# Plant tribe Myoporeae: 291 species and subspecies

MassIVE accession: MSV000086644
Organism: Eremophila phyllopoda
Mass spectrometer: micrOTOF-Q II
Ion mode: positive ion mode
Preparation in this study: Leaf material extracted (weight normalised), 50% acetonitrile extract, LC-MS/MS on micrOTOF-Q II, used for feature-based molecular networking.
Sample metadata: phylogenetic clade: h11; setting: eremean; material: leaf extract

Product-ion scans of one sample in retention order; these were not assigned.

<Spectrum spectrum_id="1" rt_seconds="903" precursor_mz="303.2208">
<peak_mz>286.250 285.268 285.217 230.183 229.155 215.143 202.132 201.125 189.125 187.112 176.119 175.170 175.111 174.100 173.095 162.101 161.097 160.086 159.081 147.084 145.101 121.071 109.100 93.070 91.054 83.084 81.064 69.068</peak_mz>
<intensity>4 5 7 4 9 10 6 25 4 16 12 4 100 6 21 4 30 8 24 7 6 6 9 4 4 4 4 5</intensity>
</Spectrum>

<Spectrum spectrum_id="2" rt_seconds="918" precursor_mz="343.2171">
<peak_mz>284.210 283.205 255.176 241.157 228.144 227.143 215.137 214.133 213.129 201.129 199.112 187.112 185.095 175.107 173.097 172.082 171.081 161.099 160.083 159.081 147.080 123.117 121.062 109.103 95.084 83.085 81.069 69.070</peak_mz>
<intensity>18 70 7 17 8 35 8 9 45 15 22 22 29 8 36 5 32 12 11 100 19 25 5 15 10 11 10 31</intensity>
</Spectrum>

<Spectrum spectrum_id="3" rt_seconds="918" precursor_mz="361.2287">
<peak_mz>301.216 283.210 228.144 227.144 215.145 213.127 202.125 201.130 199.117 189.129 187.112 185.095 175.113 173.099 172.086 171.079 162.099 161.096 160.080 159.080 148.080 147.080 123.118 121.066 109.102 95.085 81.071 69.069</peak_mz>
<intensity>5 18 5 15 5 31 5 8 13 5 8 24 16 16 12 42 6 38 13 100 5 23 6 6 15 7 6 20</intensity>
</Spectrum>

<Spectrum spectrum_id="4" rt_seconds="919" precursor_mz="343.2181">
<peak_mz>284.209 283.207 241.163 228.148 227.142 215.142 214.133 213.126 201.129 199.113 187.110 185.097 175.112 174.101 173.095 172.083 171.082 161.096 160.085 159.081 147.081 123.117 121.064 109.101 95.089 83.086 81.072 69.070</peak_mz>
<intensity>13 70 9 6 41 6 10 47 18 16 17 26 5 4 32 7 27 14 8 100 22 28 6 17 6 8 6 29</intensity>
</Spectrum>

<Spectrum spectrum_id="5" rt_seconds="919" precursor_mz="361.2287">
<peak_mz>283.206 273.238 255.173 241.158 228.147 227.140 215.141 213.128 201.128 199.113 187.111 185.096 175.110 173.094 172.085 171.083 162.097 161.095 160.086 159.079 147.081 145.102 123.117 111.119 109.100 95.088 81.068 69.071</peak_mz>
<intensity>25 5 5 8 8 38 8 17 21 14 15 25 12 30 8 32 7 47 20 100 22 6 13 6 11 6 12 17</intensity>
</Spectrum>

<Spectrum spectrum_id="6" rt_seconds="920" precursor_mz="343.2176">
<peak_mz>284.210 283.206 241.158 228.149 227.146 215.143 214.133 213.127 202.134 201.128 199.112 187.112 185.098 175.112 174.100 173.097 172.085 171.080 161.096 160.086 159.081 147.081 123.117 109.102 95.086 83.086 81.070 69.070</peak_mz>
<intensity>14 69 13 6 39 5 8 47 6 15 18 18 27 6 6 33 6 34 11 11 100 22 29 18 6 11 10 23</intensity>
</Spectrum>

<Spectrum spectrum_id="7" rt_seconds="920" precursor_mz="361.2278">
<peak_mz>301.221 283.203 273.225 241.159 227.144 213.129 202.134 201.126 199.113 189.124 189.088 187.109 185.100 175.112 173.096 172.083 171.082 161.097 160.082 159.081 147.080 141.062 123.117 121.063 109.099 95.085 83.084 69.071</peak_mz>
<intensity>7 21 5 5 29 17 6 15 11 5 6 15 18 9 28 9 43 31 14 100 19 6 16 6 12 5 9 11</intensity>
</Spectrum>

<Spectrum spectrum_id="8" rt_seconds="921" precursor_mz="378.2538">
<peak_mz>376.269 283.206 241.157 229.159 228.151 227.144 213.127 201.124 187.113 185.096 177.093 175.112 173.094 172.082 171.081 162.096 161.095 160.083 159.081 147.079 141.073 133.103 123.116 121.064 109.102 83.083 81.070 69.070</peak_mz>
<intensity>9 37 7 9 6 35 25 21 11 18 8 12 25 9 13 6 46 6 100 26 6 7 18 6 16 6 6 18</intensity>
</Spectrum>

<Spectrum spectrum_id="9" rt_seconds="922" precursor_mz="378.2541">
<peak_mz>376.263 284.205 283.210 242.169 228.146 227.146 215.173 213.131 202.140 201.127 199.109 187.112 185.095 177.100 175.109 173.098 171.079 161.099 160.085 159.079 147.113 147.080 124.122 123.118 109.099 95.085 81.069 69.072</peak_mz>
<intensity>12 9 26 7 8 30 9 17 8 18 23 16 18 7 13 37 20 33 20 100 7 15 9 23 23 10 11 15</intensity>
</Spectrum>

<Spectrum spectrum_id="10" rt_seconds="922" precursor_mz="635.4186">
<peak_mz>301.224 300.201 299.196 284.209 283.206 229.169 227.143 213.126 185.098 159.079 127.108 123.117</peak_mz>
<intensity>10 4 10 19 100 3 5 8 4 4 4 4</intensity>
</Spectrum>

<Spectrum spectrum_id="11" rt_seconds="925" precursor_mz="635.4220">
<peak_mz>523.358 317.206 315.188 301.215 299.195 284.215 283.206 282.180 281.195 241.164 213.127 187.112 159.080</peak_mz>
<intensity>5 5 4 7 9 22 100 5 10 4 6 6 8</intensity>
</Spectrum>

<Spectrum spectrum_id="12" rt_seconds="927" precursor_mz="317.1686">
<peak_mz>270.152 247.142 227.134 225.117 189.092 181.047 177.096 173.095 163.038 157.065 143.090 137.132 121.070 119.090 109.104 95.085 82.072 81.070 79.052 67.054</peak_mz>
<intensity>6 6 5 7 5 5 5 6 21 5 5 46 6 5 6 22 7 100 5 8</intensity>
</Spectrum>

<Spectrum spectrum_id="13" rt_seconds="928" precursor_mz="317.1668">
<peak_mz>283.200 241.147 225.236 225.121 224.125 186.100 185.127 181.052 175.067 171.074 163.040 161.097 159.117 145.131 138.134 137.133 107.086 95.085 82.072 81.070 79.053 69.070 54.921</peak_mz>
<intensity>4 4 4 5 3 3 4 8 3 3 23 4 4 3 8 36 4 15 6 100 4 5 4</intensity>
</Spectrum>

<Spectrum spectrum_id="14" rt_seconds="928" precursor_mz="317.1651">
<peak_mz>299.259 269.167 244.163 227.145 225.134 189.107 185.092 181.048 177.086 173.092 164.038 163.040 161.098 157.061 147.077 138.134 137.133 123.118 95.087 82.071 81.069 80.057 79.054 69.073 67.051</peak_mz>
<intensity>4 3 2 3 3 2 4 8 2 3 3 18 2 2 4 7 40 4 13 5 100 2 3 2 6</intensity>
</Spectrum>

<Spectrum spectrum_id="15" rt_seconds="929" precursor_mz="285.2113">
<peak_mz>230.165 229.157 215.140 203.145 201.129 189.134 187.112 186.100 185.092 176.109 175.113 174.104 173.097 172.085 162.098 161.097 159.079 158.078 147.083 135.080 133.099 121.067 109.108 105.073 95.086 93.069 83.090 69.071</peak_mz>
<intensity>4 10 8 5 18 4 14 5 5 6 17 5 29 8 11 100 22 5 9 7 8 5 5 5 4 4 4 13</intensity>
</Spectrum>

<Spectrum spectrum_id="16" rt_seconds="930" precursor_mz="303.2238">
<peak_mz>229.157 214.145 202.130 201.127 187.115 186.097 177.093 175.112 174.100 173.096 172.104 171.078 163.104 162.100 161.098 160.085 159.082 149.131 148.125 147.082 146.078 145.099 121.066 109.100 105.071 93.088 70.071 69.069</peak_mz>
<intensity>5 3 2 10 7 2 3 7 6 21 2 3 4 14 100 3 11 3 3 6 7 3 6 3 3 2 4 7</intensity>
</Spectrum>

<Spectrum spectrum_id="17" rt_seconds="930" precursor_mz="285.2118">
<peak_mz>243.168 230.164 229.158 215.190 215.144 201.128 189.128 188.111 187.113 186.100 176.112 175.112 174.098 173.097 172.090 162.099 161.096 160.086 159.081 147.081 146.074 135.080 133.101 121.064 109.100 105.070 83.085 69.070</peak_mz>
<intensity>3 4 12 3 9 24 7 5 15 3 6 31 5 39 3 9 100 3 19 8 4 5 3 8 5 4 3 15</intensity>
</Spectrum>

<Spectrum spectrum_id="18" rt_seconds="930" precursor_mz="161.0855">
<peak_mz>155.057 147.075 146.073 145.067 143.083 141.066 135.042 133.101 133.056 132.054 131.050 128.064 122.071 121.065 118.076 117.071 117.035 116.059 115.053 107.070 106.075 105.070 103.054 93.069 91.054 89.040 79.053 77.037</peak_mz>
<intensity>7 7 82 34 5 6 8 27 5 13 48 15 6 55 9 18 16 4 6 6 6 100 11 17 33 38 13 18</intensity>
</Spectrum>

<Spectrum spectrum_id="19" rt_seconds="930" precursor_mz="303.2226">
<peak_mz>229.157 215.147 203.143 201.130 191.104 189.127 187.113 175.115 174.100 173.096 162.100 161.097 160.082 159.083 158.073 147.081 135.082 133.100 121.066 111.115 83.086 69.069</peak_mz>
<intensity>3 4 2 8 3 3 8 6 4 25 12 100 2 9 2 4 4 3 3 3 4 12</intensity>
</Spectrum>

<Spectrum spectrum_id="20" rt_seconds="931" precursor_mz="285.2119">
<peak_mz>229.159 216.143 215.144 202.132 201.128 189.127 188.118 187.111 176.116 175.112 174.098 173.096 172.089 162.099 161.096 159.082 158.075 147.080 146.073 145.103 135.080 133.101 121.064 109.101 105.069 97.102 83.088 69.070</peak_mz>
<intensity>10 3 7 3 22 6 2 19 5 29 6 37 3 12 100 15 3 9 5 3 6 4 6 5 3 2 4 19</intensity>
</Spectrum>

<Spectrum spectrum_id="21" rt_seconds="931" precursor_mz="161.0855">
<peak_mz>155.058 147.076 146.073 145.064 144.054 143.084 141.070 133.102 133.065 132.057 131.049 129.070 128.062 122.071 121.066 118.074 117.071 117.035 115.052 107.048 106.074 105.070 103.054 93.071 91.056 89.038 79.055 77.038</peak_mz>
<intensity>6 9 95 40 8 9 10 23 5 16 53 9 26 7 81 6 15 5 10 11 9 100 11 13 23 10 8 20</intensity>
</Spectrum>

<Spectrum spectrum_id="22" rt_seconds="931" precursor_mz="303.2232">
<peak_mz>229.158 215.142 201.128 187.113 175.112 174.100 173.095 162.100 161.096 159.081 147.079 135.083 133.101 121.066 71.084 69.070</peak_mz>
<intensity>3 5 8 6 6 3 23 11 100 12 3 2 4 3 2 8</intensity>
</Spectrum>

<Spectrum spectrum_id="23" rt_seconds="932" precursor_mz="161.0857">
<peak_mz>155.059 147.075 146.073 145.065 144.055 143.087 133.102 133.063 132.058 131.049 129.067 128.061 122.069 121.065 117.070 117.034 116.060 115.056 107.049 106.073 105.070 103.054 93.069 92.058 91.054 89.040 79.055 77.037</peak_mz>
<intensity>4 7 75 35 3 3 17 6 11 49 6 22 7 78 10 3 8 8 9 6 100 8 13 5 26 6 8 15</intensity>
</Spectrum>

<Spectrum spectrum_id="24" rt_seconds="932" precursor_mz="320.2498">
<peak_mz>285.238 243.168 229.159 215.144 203.146 201.127 189.127 187.111 176.124 175.112 174.098 173.096 162.102 161.096 159.077 147.080 145.068 135.115 135.082 123.117 121.062 109.101 97.102 95.091 83.084 81.067 69.070 67.053</peak_mz>
<intensity>2 3 13 8 4 18 7 19 4 38 3 28 9 100 10 8 2 3 5 3 4 3 4 3 5 4 14 4</intensity>
</Spectrum>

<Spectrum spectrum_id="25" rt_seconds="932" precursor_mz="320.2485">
<peak_mz>285.214 243.188 230.160 229.159 216.142 215.145 203.142 202.165 201.129 189.129 187.111 176.117 175.111 174.101 173.095 162.099 161.097 159.127 159.079 147.082 135.081 121.063 111.116 109.102 83.085 81.070 71.085 69.069</peak_mz>
<intensity>6 2 3 10 2 9 3 3 15 7 16 6 39 4 28 12 100 2 8 4 4 3 3 6 6 2 2 22</intensity>
</Spectrum>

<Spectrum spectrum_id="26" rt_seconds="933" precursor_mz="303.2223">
<peak_mz>229.156 215.142 201.129 187.113 175.111 173.097 162.099 161.096 159.080 158.072 147.080 146.073 135.080 133.101 121.065 83.086 71.085 69.070</peak_mz>
<intensity>3 5 6 7 8 24 11 100 12 2 3 2 3 2 3 2 2 9</intensity>
</Spectrum>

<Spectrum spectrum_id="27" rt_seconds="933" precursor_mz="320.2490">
<peak_mz>285.221 230.161 229.161 216.152 215.145 203.142 202.131 201.126 189.128 187.115 176.118 175.113 174.099 173.096 162.100 161.095 159.083 147.080 146.075 135.083 121.064 109.104 83.085 81.070 71.083 69.069</peak_mz>
<intensity>6 4 13 3 9 4 2 17 7 9 3 37 6 25 11 100 10 6 3 5 5 4 3 2 2 26</intensity>
</Spectrum>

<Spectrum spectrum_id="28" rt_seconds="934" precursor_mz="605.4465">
<peak_mz>303.234 286.224 285.222 243.175 230.166 229.158 215.144 203.144 201.127 191.107 189.128 187.114 176.117 175.112 173.097 162.100 161.096 111.118 109.100</peak_mz>
<intensity>8 22 89 4 3 11 6 5 7 2 6 3 2 17 11 10 100 3 4</intensity>
</Spectrum>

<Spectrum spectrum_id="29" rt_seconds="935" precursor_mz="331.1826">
<peak_mz>315.197 313.180 285.184 261.112 247.096 245.118 243.100 239.108 231.101 230.092 229.086 223.107 213.092 211.115 207.102 205.087 203.069 189.093 187.110 187.079 159.077 131.086 110.104 109.101 95.086 83.083 81.068 67.055</peak_mz>
<intensity>18 14 10 18 44 8 18 9 23 7 16 9 9 7 8 19 6 12 13 18 10 8 10 100 11 14 9 20</intensity>
</Spectrum>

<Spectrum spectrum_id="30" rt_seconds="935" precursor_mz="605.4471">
<peak_mz>303.233 287.229 286.225 285.221 243.174 229.158 215.144 203.143 201.128 189.127 187.113 175.112 173.098 162.101 161.097 135.080 111.116</peak_mz>
<intensity>8 2 18 92 4 13 5 5 6 6 3 19 8 12 100 3 4</intensity>
</Spectrum>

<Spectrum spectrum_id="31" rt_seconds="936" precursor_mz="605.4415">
<peak_mz>303.230 286.225 285.323 285.222 243.176 229.159 215.142 203.146 201.128 189.131 187.112 175.112 173.096 162.098 161.096 111.117 109.103</peak_mz>
<intensity>7 18 2 90 3 12 5 3 9 4 4 17 12 10 100 4 3</intensity>
</Spectrum>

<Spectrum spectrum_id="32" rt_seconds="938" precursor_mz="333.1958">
<peak_mz>331.193 316.194 315.197 285.185 259.138 247.126 247.093 245.119 243.098 232.113 231.103 229.121 219.102 217.086 215.107 207.101 205.085 201.092 193.085 189.090 187.081 177.089 175.079 153.054 110.106 109.101 83.083 81.070</peak_mz>
<intensity>15 18 65 23 13 17 22 44 16 21 32 18 26 19 21 25 28 14 29 20 18 15 14 16 18 100 34 17</intensity>
</Spectrum>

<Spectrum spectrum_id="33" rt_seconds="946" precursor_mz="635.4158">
<peak_mz>604.350 301.233 299.201 284.209 283.205 273.214 257.206 245.167 225.121 213.127 203.134 187.107 173.104 159.080 137.133 127.112 109.100 81.070</peak_mz>
<intensity>6 6 15 28 100 6 6 9 6 7 6 6 9 7 6 6 5 11</intensity>
</Spectrum>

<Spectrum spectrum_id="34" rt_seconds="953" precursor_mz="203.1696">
<peak_mz>175.147 161.132 160.119 148.123 147.117 145.101 135.115 133.103 131.086 123.118 121.101 119.086 118.076 117.069 109.101 107.085 106.075 105.069 96.087 95.087 94.075 93.070 91.054 81.070 79.055 77.038 69.072 67.055</peak_mz>
<intensity>4 8 5 5 53 12 5 33 11 10 10 37 4 4 18 21 11 100 4 28 5 20 34 25 15 4 5 16</intensity>
</Spectrum>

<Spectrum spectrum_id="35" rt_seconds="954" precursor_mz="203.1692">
<peak_mz>175.149 161.133 160.123 148.119 147.116 145.101 135.120 133.101 131.087 123.114 121.101 120.125 119.086 117.068 109.102 107.085 106.077 105.070 103.052 95.084 94.073 93.069 91.055 81.069 79.056 77.037 69.069 67.053</peak_mz>
<intensity>6 17 6 10 57 10 7 43 7 8 15 3 61 8 19 20 6 100 3 36 3 22 31 30 17 9 10 17</intensity>
</Spectrum>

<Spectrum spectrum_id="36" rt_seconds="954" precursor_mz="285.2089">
<peak_mz>229.162 215.143 203.137 202.125 201.132 199.114 189.128 187.112 186.097 185.094 176.144 175.111 174.100 173.097 163.104 162.093 161.098 160.092 159.081 158.070 155.097 147.078 145.099 135.080 121.115 121.064 109.102 69.070</peak_mz>
<intensity>12 18 8 7 26 10 20 32 8 17 8 62 15 100 7 10 67 11 23 9 7 18 15 17 8 21 14 27</intensity>
</Spectrum>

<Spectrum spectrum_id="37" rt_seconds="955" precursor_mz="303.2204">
<peak_mz>243.176 230.158 229.160 227.140 215.142 201.127 199.115 189.132 187.113 185.094 175.112 174.100 173.095 171.081 162.095 161.098 160.087 159.078 158.072 147.080 145.097 143.088 121.065 120.119 109.100 83.089 71.084 69.071</peak_mz>
<intensity>5 5 17 8 8 16 4 11 19 6 16 14 100 6 9 29 5 21 6 7 11 5 13 5 8 5 7 10</intensity>
</Spectrum>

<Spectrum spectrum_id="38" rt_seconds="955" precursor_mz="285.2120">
<peak_mz>229.160 227.133 215.145 202.130 201.129 189.124 187.111 185.098 176.116 175.111 174.098 173.096 172.085 162.097 161.097 159.081 158.073 155.088 147.083 145.100 135.079 121.066 109.102 107.087 105.071 83.086 71.084 69.069</peak_mz>
<intensity>18 4 17 8 18 16 27 15 11 51 14 100 7 16 75 31 9 10 18 7 9 12 9 6 5 7 11 35</intensity>
</Spectrum>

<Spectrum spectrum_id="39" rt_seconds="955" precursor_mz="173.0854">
<peak_mz>160.090 159.082 158.072 157.066 155.083 154.077 153.118 153.070 146.075 145.098 145.068 141.067 133.099 131.094 130.078 129.074 128.066 121.067 117.070 115.055 105.068 91.055</peak_mz>
<intensity>5 10 100 12 16 7 4 7 5 18 8 6 7 5 22 12 5 14 8 11 22 8</intensity>
</Spectrum>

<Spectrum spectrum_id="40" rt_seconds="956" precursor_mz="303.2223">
<peak_mz>285.228 243.178 229.163 227.143 215.141 201.125 191.099 188.116 187.111 186.098 185.099 176.115 175.112 174.100 173.096 172.093 162.099 161.096 160.084 159.080 158.073 155.083 147.080 145.101 135.079 131.085 71.085 69.069</peak_mz>
<intensity>4 4 15 4 10 9 3 4 19 4 5 4 12 15 100 3 3 13 4 17 8 3 7 8 5 3 7 13</intensity>
</Spectrum>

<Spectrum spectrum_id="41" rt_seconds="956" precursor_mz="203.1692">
<peak_mz>175.148 161.132 160.122 159.120 148.121 147.116 145.100 134.104 133.101 131.086 123.116 121.101 120.089 119.085 117.070 109.102 107.085 106.075 105.070 96.090 95.085 93.071 91.054 81.070 79.053 77.037 69.070 67.055</peak_mz>
<intensity>5 13 4 4 6 54 8 5 42 6 5 10 6 47 4 24 20 7 100 3 24 21 38 23 18 6 10 14</intensity>
</Spectrum>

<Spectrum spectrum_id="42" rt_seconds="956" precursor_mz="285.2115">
<peak_mz>230.157 229.158 216.147 215.143 202.133 201.128 189.126 188.124 187.111 176.115 175.111 174.098 173.096 172.090 162.101 161.097 160.087 159.082 158.075 149.095 147.079 145.102 135.079 121.065 109.102 83.085 71.085 69.070</peak_mz>
<intensity>5 23 4 18 4 20 12 4 23 8 49 16 100 9 9 70 5 26 9 5 18 9 7 9 9 7 5 27</intensity>
</Spectrum>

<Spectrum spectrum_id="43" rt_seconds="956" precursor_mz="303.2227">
<peak_mz>285.222 243.170 230.161 229.157 215.144 202.135 201.127 191.104 189.122 188.115 187.112 176.118 175.111 174.101 173.096 161.095 160.086 159.079 158.073 155.085 147.080 145.103 135.081 121.062 109.101 83.084 71.086 69.070</peak_mz>
<intensity>3 5 3 21 8 3 11 4 3 3 18 3 15 15 100 18 4 14 6 2 5 8 3 5 4 3 5 8</intensity>
</Spectrum>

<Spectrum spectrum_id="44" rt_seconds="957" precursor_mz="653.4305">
<peak_mz>318.220 317.209 301.219 300.201 299.200 284.208 283.205 282.190 281.192 241.158 229.156 227.145 225.129 214.132 213.127 201.126 199.116 187.110 185.098 177.102 173.097 171.084 161.096 159.080 147.077 127.110 123.121 109.102</peak_mz>
<intensity>4 14 21 25 100 12 48 8 22 4 4 9 6 6 30 8 6 9 4 4 11 6 8 24 5 11 5 6</intensity>
</Spectrum>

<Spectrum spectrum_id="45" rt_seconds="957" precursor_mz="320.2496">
<peak_mz>285.231 243.178 230.161 229.157 215.140 202.138 201.129 189.129 187.113 176.119 175.112 174.099 173.096 162.103 161.095 159.082 147.145 147.081 145.100 135.080 121.062 111.153 109.106 105.078 83.086 81.070 71.086 69.070</peak_mz>
<intensity>7 7 8 27 23 7 29 18 29 10 67 23 100 7 78 17 5 26 7 7 8 6 13 5 17 5 7 36</intensity>
</Spectrum>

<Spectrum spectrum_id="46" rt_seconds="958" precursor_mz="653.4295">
<peak_mz>318.226 317.212 302.225 301.217 300.203 299.201 284.210 283.207 282.192 281.190 227.142 225.128 215.147 213.129 201.129 199.111 187.113 177.091 175.107 173.097 171.080 161.095 160.083 159.080 147.081 127.112 123.116 109.102</peak_mz>
<intensity>4 15 6 26 23 100 12 43 6 31 8 5 4 24 5 4 4 5 4 9 8 8 4 24 5 12 8 7</intensity>
</Spectrum>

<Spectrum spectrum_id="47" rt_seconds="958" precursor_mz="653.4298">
<peak_mz>317.209 302.219 301.215 300.205 299.200 284.209 283.206 282.197 281.190 271.205 227.142 225.128 215.143 214.134 213.128 201.126 187.110 185.094 177.089 175.110 173.096 171.082 161.096 159.081 141.127 127.112 123.115 109.102</peak_mz>
<intensity>12 6 27 22 100 9 51 6 29 4 8 8 4 7 25 7 4 9 4 4 10 6 9 26 5 10 8 5</intensity>
</Spectrum>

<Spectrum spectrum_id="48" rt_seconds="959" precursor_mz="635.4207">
<peak_mz>366.161 317.210 313.206 302.216 301.216 300.204 299.200 285.193 284.205 283.296 283.205 282.187 281.185 269.206 229.155 227.144 217.165 213.125 201.130 197.089 187.161 175.106 171.080 161.100 159.080 141.126 123.122 95.082</peak_mz>
<intensity>3 9 4 20 94 14 37 4 17 4 100 3 9 5 4 4 3 11 4 3 4 5 11 10 13 5 5 4</intensity>
</Spectrum>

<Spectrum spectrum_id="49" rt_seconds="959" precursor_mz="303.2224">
<peak_mz>285.223 243.173 229.160 215.144 202.133 201.129 191.113 187.113 186.101 176.112 175.111 174.101 173.096 172.084 171.081 162.102 161.097 160.088 159.080 158.071 147.086 145.104 121.068 83.086 71.085 69.070</peak_mz>
<intensity>3 3 14 9 2 6 2 18 2 3 12 12 100 4 2 3 13 2 22 9 3 5 3 7 5 10</intensity>
</Spectrum>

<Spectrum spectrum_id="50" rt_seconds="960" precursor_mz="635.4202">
<peak_mz>599.392 318.213 317.203 303.224 302.220 301.215 300.208 299.199 285.216 284.209 283.206 281.188 271.205 269.189 243.134 241.155 227.140 214.128 213.127 201.125 189.130 185.098 177.123 173.092 161.094 160.084 159.077 123.118</peak_mz>
<intensity>4 4 5 4 20 80 11 34 3 24 100 13 4 4 4 5 7 4 20 6 3 8 4 7 8 7 12 5</intensity>
</Spectrum>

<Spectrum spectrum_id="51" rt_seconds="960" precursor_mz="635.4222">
<peak_mz>599.388 519.911 317.210 303.233 302.218 301.216 300.199 299.199 284.207 283.207 281.202 269.188 258.229 227.141 225.124 214.133 213.124 201.128 199.110 185.103 175.109 174.120 173.098 159.080 149.085 127.113 123.115 109.100</peak_mz>
<intensity>3 3 9 8 21 100 9 31 30 81 11 3 3 7 5 5 17 6 3 5 3 3 5 17 3 3 5 4</intensity>
</Spectrum>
